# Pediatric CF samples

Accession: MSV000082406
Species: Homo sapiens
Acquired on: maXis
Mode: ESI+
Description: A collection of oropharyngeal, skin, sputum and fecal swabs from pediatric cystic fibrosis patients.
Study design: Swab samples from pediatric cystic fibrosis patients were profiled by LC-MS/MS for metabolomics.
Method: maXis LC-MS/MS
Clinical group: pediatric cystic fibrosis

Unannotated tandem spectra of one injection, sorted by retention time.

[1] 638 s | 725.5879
117.090:15.3
283.259:13.5
284.268:16.4
389.248:21.6
447.297:14.7
505.335:16.2
563.376:19.5
621.418:19.5
679.464:17.9
725.590:100.0

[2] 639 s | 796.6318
97.103:8.6
183.105:12.0
351.209:9.9
443.349:9.4
485.344:9.7
629.463:9.1
685.610:9.3
793.590:8.7
793.638:10.4
796.633:100.0

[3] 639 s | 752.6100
137.060:6.0
309.278:11.8
312.289:7.5
337.111:11.8
355.280:7.4
495.340:6.0
726.161:6.5
726.497:7.8
749.594:10.1
752.607:100.0

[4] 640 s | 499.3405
121.102:8.2
129.089:6.8
153.089:9.2
195.138:7.8
213.922:7.4
219.103:7.0
243.132:16.6
243.210:8.9
496.404:9.1
499.333:100.0

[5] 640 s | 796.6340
117.094:9.3
152.098:7.3
216.921:8.3
310.284:12.5
321.172:12.2
365.145:12.1
792.584:8.1
793.565:7.5
793.636:7.5
796.638:100.0

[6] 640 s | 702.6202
191.146:9.3
309.277:100.0
310.284:19.6
365.135:34.7
387.249:10.7
388.256:9.4
417.223:20.0
545.414:9.1
699.526:9.2
700.528:12.9

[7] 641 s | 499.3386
97.062:6.1
139.113:6.6
149.059:7.9
153.095:6.9
261.115:8.1
353.303:6.6
365.121:6.5
366.124:9.1
443.332:6.9
499.342:100.0

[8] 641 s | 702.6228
309.278:100.0
310.281:28.4
311.290:13.3
337.097:9.6
365.137:21.3
387.246:7.3
417.219:8.9
699.508:7.7
699.552:26.7
700.498:8.8

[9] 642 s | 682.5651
199.168:13.2
337.105:51.0
338.110:16.8
365.135:100.0
366.137:55.0
366.281:3.3
367.140:8.1
401.230:10.9
679.553:3.6
682.563:38.9

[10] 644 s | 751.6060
167.069:2.8
227.191:2.8
309.275:10.1
310.288:11.1
311.282:7.5
465.330:4.3
547.424:3.4
748.577:4.2
749.597:3.2
751.605:100.0

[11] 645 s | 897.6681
115.074:26.0
117.091:58.3
157.121:27.9
175.132:100.0
215.141:23.8
233.174:60.8
291.214:32.2
349.255:26.4
679.456:24.9
897.671:40.8

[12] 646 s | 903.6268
117.093:39.9
157.120:29.0
302.210:28.9
447.291:42.5
900.137:95.1
900.647:100.0
901.147:77.9
901.661:36.5
902.114:48.4
903.631:64.7

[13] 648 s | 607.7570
175.130:62.3
186.121:55.3
233.171:50.7
389.249:100.0
429.281:39.5
437.276:40.9
447.292:56.0
505.329:80.6
604.456:39.7
605.475:42.6

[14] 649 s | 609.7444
117.090:41.4
233.175:27.4
313.192:34.9
389.252:38.8
409.264:35.1
447.292:40.0
467.807:32.5
505.335:34.9
563.378:29.9
609.740:100.0

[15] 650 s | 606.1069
117.092:34.9
175.133:100.0
233.173:47.9
365.132:35.9
389.249:71.8
447.295:56.9
503.320:37.4
505.331:71.9
563.379:36.1
603.457:65.3

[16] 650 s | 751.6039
195.114:4.9
309.279:24.0
310.281:20.0
311.287:6.7
411.356:6.8
747.657:4.9
748.537:8.3
749.548:10.7
749.640:8.2
751.607:100.0

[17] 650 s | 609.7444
117.091:25.2
175.134:26.9
186.127:32.6
389.245:38.7
447.290:49.9
448.295:22.6
505.334:35.6
563.372:31.1
607.461:31.7
609.747:100.0

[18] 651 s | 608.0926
117.092:70.7
157.124:38.6
175.134:44.8
233.175:39.6
389.249:64.1
409.269:43.9
447.292:100.0
503.315:41.7
505.335:56.0
563.375:57.8

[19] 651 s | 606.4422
117.091:50.7
157.123:46.0
175.135:64.2
233.175:72.1
389.247:65.8
447.288:100.0
505.339:99.0
563.373:47.5
603.453:61.5
604.464:54.7

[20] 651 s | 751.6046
309.279:14.1
310.283:8.0
411.357:4.0
465.336:3.7
748.529:4.6
749.505:4.4
749.560:3.5
749.595:5.7
749.658:3.7
751.607:100.0

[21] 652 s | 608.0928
115.077:41.1
117.090:72.6
157.120:59.3
175.132:71.1
186.124:32.7
380.244:38.2
389.248:77.1
447.288:100.0
505.335:65.6
563.376:53.5

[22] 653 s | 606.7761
117.091:98.3
175.133:86.8
233.175:66.3
331.205:62.6
380.247:62.0
389.250:93.6
447.293:93.3
505.334:100.0
563.371:61.0
603.451:71.0

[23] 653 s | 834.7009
177.112:10.2
271.268:5.3
309.278:100.0
310.282:35.2
315.283:4.7
316.289:4.7
549.428:5.4
764.567:20.6
765.565:9.2
834.700:27.7

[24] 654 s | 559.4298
105.065:3.0
175.147:3.4
216.921:3.4
261.152:4.2
273.146:7.1
275.161:100.0
276.166:29.4
337.100:2.8
411.364:5.1
559.434:14.8

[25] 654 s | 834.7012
117.091:10.2
271.260:12.5
309.277:100.0
310.281:32.0
764.562:26.8
765.564:13.6
830.577:15.3
831.579:14.7
832.597:10.2
834.700:47.1

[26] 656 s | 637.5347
165.098:5.0
284.268:6.3
325.195:12.9
327.192:4.8
337.105:10.9
355.181:4.5
385.233:4.8
521.401:4.8
635.538:6.3
637.533:100.0

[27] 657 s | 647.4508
213.079:3.9
233.074:3.7
283.261:4.5
333.197:4.2
337.102:100.0
361.199:5.0
535.316:9.3
536.322:4.0
645.492:6.3
647.446:40.7

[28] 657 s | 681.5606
267.124:3.1
337.105:46.7
338.111:8.1
365.134:100.0
366.136:27.9
367.138:3.8
401.222:5.3
427.208:3.6
679.549:9.6
681.562:97.9

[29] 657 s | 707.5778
309.284:6.1
310.280:4.9
311.281:4.8
336.194:2.8
365.133:76.9
365.281:3.4
366.138:19.3
688.562:3.0
705.526:3.5
707.578:100.0

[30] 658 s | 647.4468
213.075:15.1
335.182:6.5
337.103:100.0
338.098:6.5
361.230:5.2
389.228:6.0
535.339:6.8
644.447:3.6
645.469:11.0
647.449:37.4

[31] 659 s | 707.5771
309.277:9.2
310.279:5.3
320.278:2.6
337.098:2.6
365.135:81.9
366.137:19.9
704.519:3.0
705.489:4.6
705.567:6.0
707.578:100.0

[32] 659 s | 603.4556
317.169:43.6
318.172:11.8
319.187:100.0
320.187:23.4
365.132:10.1
447.288:12.4
505.332:6.8
506.329:7.4
601.454:11.1
603.462:36.9

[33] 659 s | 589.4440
149.097:9.0
303.154:10.8
303.190:17.5
305.172:100.0
306.178:18.8
385.301:8.9
587.417:14.0
587.467:9.1
587.540:13.6
589.447:39.4

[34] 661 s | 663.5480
104.010:10.4
227.193:15.3
309.282:10.6
325.196:12.4
365.133:15.6
467.302:11.7
629.466:9.9
661.449:24.4
661.541:18.5
663.555:100.0

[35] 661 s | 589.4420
213.168:10.3
277.143:14.1
283.260:16.7
303.152:9.2
303.186:10.6
305.171:100.0
306.171:13.2
587.433:24.1
587.542:18.0
589.447:40.6

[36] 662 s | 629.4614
233.076:40.3
283.263:100.0
315.155:11.5
317.171:7.1
319.192:13.9
343.183:11.1
345.201:10.2
371.254:7.3
627.453:12.0
629.466:28.2

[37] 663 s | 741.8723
117.090:35.7
175.132:100.0
233.172:35.4
269.099:43.9
291.215:32.1
309.280:33.4
505.339:37.6
544.511:37.2
563.379:33.5
724.574:30.3

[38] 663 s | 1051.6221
471.038:7.3
583.179:6.8
639.234:10.6
640.222:10.9
653.354:7.5
695.291:9.5
728.498:6.4
826.431:7.7
1049.602:28.1
1051.617:100.0

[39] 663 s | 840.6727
186.120:10.9
227.199:100.0
228.205:14.4
528.409:6.9
682.641:7.3
836.649:7.4
837.622:14.8
838.582:7.4
838.645:7.2
840.672:49.0

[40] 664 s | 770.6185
231.209:7.9
260.232:8.9
284.256:9.2
337.103:9.6
700.129:7.4
767.529:13.1
767.602:24.8
768.540:8.0
768.603:25.3
770.619:100.0

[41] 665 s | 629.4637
93.072:10.6
233.077:18.3
283.262:100.0
319.191:20.4
329.193:11.4
343.186:11.1
345.199:13.4
389.255:13.4
409.265:16.0
627.463:23.7

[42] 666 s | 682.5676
337.105:47.3
338.107:22.3
365.135:100.0
366.138:46.7
401.229:8.2
527.405:6.7
679.547:22.9
680.548:11.6
680.703:6.0
682.564:93.5

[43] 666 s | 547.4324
105.071:7.5
151.077:6.1
233.113:13.1
235.130:100.0
236.138:6.7
337.106:13.1
545.352:6.8
545.423:12.4
545.475:8.1
547.425:50.8

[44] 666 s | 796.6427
227.200:100.0
228.195:12.4
283.261:15.0
284.266:8.2
309.280:11.2
310.279:18.1
359.273:7.8
630.452:11.1
793.511:7.8
796.643:71.7

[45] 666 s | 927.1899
115.074:63.0
117.091:100.0
175.131:68.4
233.174:72.5
273.192:37.0
291.218:65.8
585.448:48.5
621.409:35.4
925.672:32.3
927.199:56.0

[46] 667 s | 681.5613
283.258:5.8
284.264:4.5
337.103:37.9
338.106:8.0
365.134:93.5
366.138:26.5
367.139:6.3
397.271:2.5
679.544:17.7
681.562:100.0

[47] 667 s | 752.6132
109.099:5.2
119.085:4.0
227.199:71.3
228.205:18.2
310.284:9.6
311.294:5.1
719.566:4.2
749.567:6.6
750.596:4.8
752.609:100.0

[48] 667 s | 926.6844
115.075:27.5
117.091:41.6
157.121:50.8
175.133:52.1
206.139:27.3
233.174:100.0
407.305:33.5
465.339:24.8
921.997:27.5
926.693:38.3

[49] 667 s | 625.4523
115.073:20.7
117.090:57.5
175.134:30.1
211.092:54.4
233.174:49.5
409.267:32.8
447.290:43.5
505.332:27.4
621.415:29.4
623.462:100.0

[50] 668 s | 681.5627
283.259:5.3
284.262:6.8
337.102:40.2
338.107:12.1
365.135:84.9
366.138:29.5
367.148:3.5
399.216:3.1
679.542:16.1
681.560:100.0

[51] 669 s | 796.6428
133.088:5.9
226.947:3.6
227.197:100.0
228.203:8.9
271.221:4.5
284.263:4.8
309.277:3.9
655.459:4.1
745.523:3.8
796.636:50.6

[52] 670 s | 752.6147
133.100:7.5
227.121:6.6
227.201:73.0
228.206:13.5
310.283:7.6
311.282:7.1
749.552:10.5
749.610:7.2
750.518:8.0
752.609:100.0

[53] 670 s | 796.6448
133.092:5.8
177.111:5.8
227.200:100.0
228.207:18.1
310.284:12.0
365.144:5.0
501.409:5.7
793.618:5.0
794.605:8.3
796.641:68.8

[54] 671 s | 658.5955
197.080:12.5
207.061:13.3
225.074:66.6
227.088:8.2
243.089:18.7
309.277:100.0
310.282:29.9
345.233:18.0
403.240:10.2
655.502:12.5

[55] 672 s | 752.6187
133.087:6.6
227.200:100.0
228.205:18.2
283.263:8.4
311.284:6.1
749.518:4.4
749.578:12.9
749.602:12.2
750.572:10.3
752.612:70.8

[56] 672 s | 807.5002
283.264:7.7
337.105:37.8
338.109:6.3
381.257:3.8
382.273:2.2
493.386:100.0
494.392:32.9
495.392:5.0

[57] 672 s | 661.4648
225.075:15.3
226.078:8.9
227.201:17.3
309.278:52.4
310.283:32.9
403.245:12.6
601.445:17.6
658.499:11.8
659.476:28.3
661.466:100.0

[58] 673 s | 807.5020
283.260:5.2
337.103:28.3
338.105:5.6
381.261:4.5
493.385:100.0
494.387:28.4
495.391:3.3

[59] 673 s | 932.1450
117.090:23.3
175.133:18.1
186.123:22.4
215.144:21.2
244.164:28.7
273.184:20.5
929.166:73.4
929.671:95.4
930.175:45.7
932.146:100.0

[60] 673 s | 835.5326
309.275:9.3
310.280:3.0
365.135:78.2
366.142:12.8
381.257:2.8
493.385:100.0
494.388:26.2
495.393:4.6
549.423:3.4
833.587:3.0

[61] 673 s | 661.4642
207.069:12.2
225.073:47.6
227.199:27.8
309.277:100.0
310.278:29.7
489.320:14.1
601.452:17.5
658.500:15.6
659.469:26.8
661.461:87.5

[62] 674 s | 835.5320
157.128:5.0
177.112:4.7
226.950:4.0
309.278:10.0
365.133:72.1
366.137:15.6
381.264:4.3
493.384:100.0
494.387:31.4
495.387:5.6

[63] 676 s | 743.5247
117.093:59.9
157.121:36.3
175.131:45.0
233.173:74.8
309.279:100.0
447.289:38.7
505.337:33.8
563.370:43.5
679.456:53.0
737.506:33.6

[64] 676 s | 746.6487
117.090:5.8
309.279:100.0
310.281:20.2
438.790:6.7
447.294:6.8
467.300:6.0
525.845:5.6
621.411:7.1
744.842:27.7
746.650:7.4

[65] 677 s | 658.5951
105.070:6.4
197.077:4.5
207.064:8.7
225.078:34.0
233.075:8.4
309.278:100.0
310.282:29.3
319.188:4.3
373.232:6.1
656.485:6.2

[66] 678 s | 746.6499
233.181:6.2
309.278:100.0
310.280:29.7
380.253:6.8
409.267:6.5
447.293:8.9
496.835:7.3
525.353:11.6
563.376:6.0
744.844:39.0

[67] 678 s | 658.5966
151.112:3.9
207.066:5.3
225.074:24.3
233.073:4.1
309.280:100.0
310.280:11.6
319.184:4.0
345.208:4.4
371.220:4.6
656.495:5.5

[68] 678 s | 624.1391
117.091:81.3
157.124:42.2
175.132:62.2
233.173:67.0
291.216:57.9
389.245:71.0
447.291:100.0
505.336:78.1
563.377:79.8
621.415:56.1

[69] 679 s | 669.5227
135.121:7.3
227.204:10.1
325.194:8.0
365.135:22.4
383.219:14.7
385.227:6.4
387.244:9.9
667.492:10.6
667.555:9.2
669.524:100.0

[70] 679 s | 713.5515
149.130:5.7
227.197:11.4
228.203:6.4
323.255:13.9
429.259:5.7
643.462:6.1
645.439:7.0
711.529:7.3
711.567:5.7
713.550:100.0

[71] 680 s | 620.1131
101.062:21.3
175.130:19.5
227.201:100.0
228.199:30.1
291.220:16.5
307.189:19.3
363.263:18.8
389.250:19.2
467.302:15.8
617.472:36.4

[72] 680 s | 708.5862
227.198:93.2
228.202:15.7
229.206:3.3
283.259:3.5
338.100:3.1
365.135:100.0
366.136:30.7
367.138:3.8
705.512:2.8
708.583:92.7

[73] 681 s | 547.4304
145.101:6.7
165.166:6.7
167.105:6.6
201.162:7.5
235.128:100.0
337.104:19.5
517.383:6.0
544.400:8.6
545.409:7.3
547.427:15.7

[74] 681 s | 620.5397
105.065:8.8
227.201:100.0
228.203:27.5
233.174:8.9
255.214:7.6
283.273:7.5
291.214:9.6
307.187:11.4
367.271:9.3
505.326:13.7

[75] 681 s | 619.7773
117.089:10.4
227.200:100.0
227.277:5.7
228.205:19.4
251.182:6.1
307.186:7.6
363.265:6.0
389.262:8.9
564.376:6.9
617.493:10.5

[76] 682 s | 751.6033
95.062:3.8
163.147:3.7
227.200:65.4
228.204:12.8
309.276:5.2
310.275:11.0
311.283:4.3
320.150:7.4
749.494:4.8
751.605:100.0

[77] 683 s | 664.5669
227.199:100.0
228.204:12.0
231.162:2.0
283.260:3.8
325.191:4.6
365.139:9.6
443.347:2.0
661.460:6.6
661.519:2.3
662.475:2.1

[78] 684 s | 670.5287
323.257:17.5
325.202:7.6
365.134:9.6
366.133:13.7
383.223:16.2
384.253:6.3
387.251:16.1
667.500:10.7
668.484:8.3
670.531:100.0

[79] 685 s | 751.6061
89.062:3.5
151.111:3.5
227.199:18.2
228.201:3.0
233.153:3.1
309.280:9.2
310.282:5.8
748.634:3.1
749.553:3.5
751.606:100.0

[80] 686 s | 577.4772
165.095:16.6
183.107:15.0
227.200:100.0
261.109:18.8
319.217:13.8
337.103:40.1
365.136:18.4
366.129:12.8
575.451:35.0
577.472:96.0

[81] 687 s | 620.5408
153.095:4.2
167.107:6.5
175.132:5.9
227.200:100.0
307.185:9.0
319.185:6.4
372.042:4.3
505.380:4.4
617.478:7.0
618.468:4.8

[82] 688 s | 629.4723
283.262:100.0
307.265:11.4
317.173:52.0
318.172:18.1
323.251:9.5
389.250:9.9
447.293:12.5
626.501:34.3
627.498:10.1
629.475:18.8

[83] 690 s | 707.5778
227.198:12.5
228.201:2.9
243.081:1.7
309.277:9.1
310.283:7.6
311.285:2.8
365.134:61.9
366.138:14.7
643.499:1.7
707.576:100.0

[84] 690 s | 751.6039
151.143:3.1
227.196:17.5
228.202:5.0
269.251:3.2
309.278:15.7
310.278:9.9
311.279:4.8
495.340:5.7
749.580:4.8
751.605:100.0

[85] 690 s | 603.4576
184.891:5.7
275.175:6.6
317.169:6.1
319.187:100.0
320.191:9.2
365.139:10.4
600.466:6.2
601.442:8.3
601.495:16.9
603.461:27.5

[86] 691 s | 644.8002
115.075:40.2
117.091:69.7
175.133:100.0
233.174:59.8
291.215:47.8
387.237:33.6
389.250:57.0
447.295:73.3
505.335:44.4
563.370:42.1

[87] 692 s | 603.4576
117.092:4.2
261.110:5.1
319.187:100.0
319.227:9.2
320.192:17.7
333.206:4.4
365.133:7.9
366.139:4.6
601.459:12.0
603.456:26.6

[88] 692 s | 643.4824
117.091:100.0
157.123:31.4
175.132:35.4
233.172:21.9
389.250:24.2
447.294:50.5
563.374:33.5
641.465:21.4
641.538:24.0
643.480:68.5

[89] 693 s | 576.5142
227.199:100.0
228.201:20.3
255.228:10.6
261.107:15.6
261.145:12.9
291.191:30.3
320.221:8.9
337.105:35.9
365.136:15.5
574.443:12.2

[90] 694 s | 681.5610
284.265:3.7
285.265:3.6
337.101:58.3
338.103:16.6
365.134:100.0
366.135:27.4
367.140:4.3
401.225:2.3
679.542:5.8
681.558:65.3

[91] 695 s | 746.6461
309.277:100.0
310.283:21.5
409.267:18.7
438.284:17.2
447.288:18.2
621.411:17.1
676.593:22.7
737.504:22.5
743.579:19.2
744.839:62.8

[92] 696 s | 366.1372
101.059:65.2
105.032:63.2
107.086:56.8
163.077:79.4
167.099:69.0
181.101:52.3
206.091:41.9
223.092:48.4
243.098:45.8
366.137:100.0

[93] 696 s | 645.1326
117.091:64.5
157.120:37.7
175.131:82.2
233.173:100.0
389.246:46.6
438.284:38.2
447.290:61.9
505.336:75.5
563.369:44.0
621.415:52.2

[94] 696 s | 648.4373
117.089:5.3
337.102:100.0
338.106:14.3
389.249:8.2
409.262:5.0
447.287:8.8
505.330:7.3
563.373:6.9
621.414:6.7
648.437:14.0

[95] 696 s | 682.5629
337.102:42.8
338.103:12.7
365.133:100.0
366.135:38.1
367.145:4.1
401.227:4.9
679.542:10.0
680.546:4.3
680.711:3.2
682.560:58.0

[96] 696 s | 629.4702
283.180:2.9
283.262:100.0
315.153:3.0
317.168:34.7
318.176:7.9
319.183:3.3
347.214:3.7
626.503:11.6
627.464:7.2
629.472:5.0

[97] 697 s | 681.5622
283.265:2.7
284.267:3.4
337.103:49.8
338.108:5.0
365.135:100.0
366.139:19.7
367.144:4.6
679.540:4.1
681.561:78.8

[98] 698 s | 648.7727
186.124:5.8
331.210:5.2
337.104:100.0
338.108:11.5
389.249:7.4
447.291:9.0
505.334:7.0
563.375:5.2
621.415:5.9
648.773:18.1

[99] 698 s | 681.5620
283.264:3.4
284.267:3.5
337.103:48.2
338.106:8.9
365.135:100.0
366.137:24.9
367.141:2.3
401.230:2.0
679.548:2.0
681.563:77.5

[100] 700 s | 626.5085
167.105:10.0
183.103:29.7
195.100:14.9
213.111:11.8
277.178:26.4
317.170:100.0
318.177:14.3
343.224:11.2
345.202:13.4
626.502:28.7
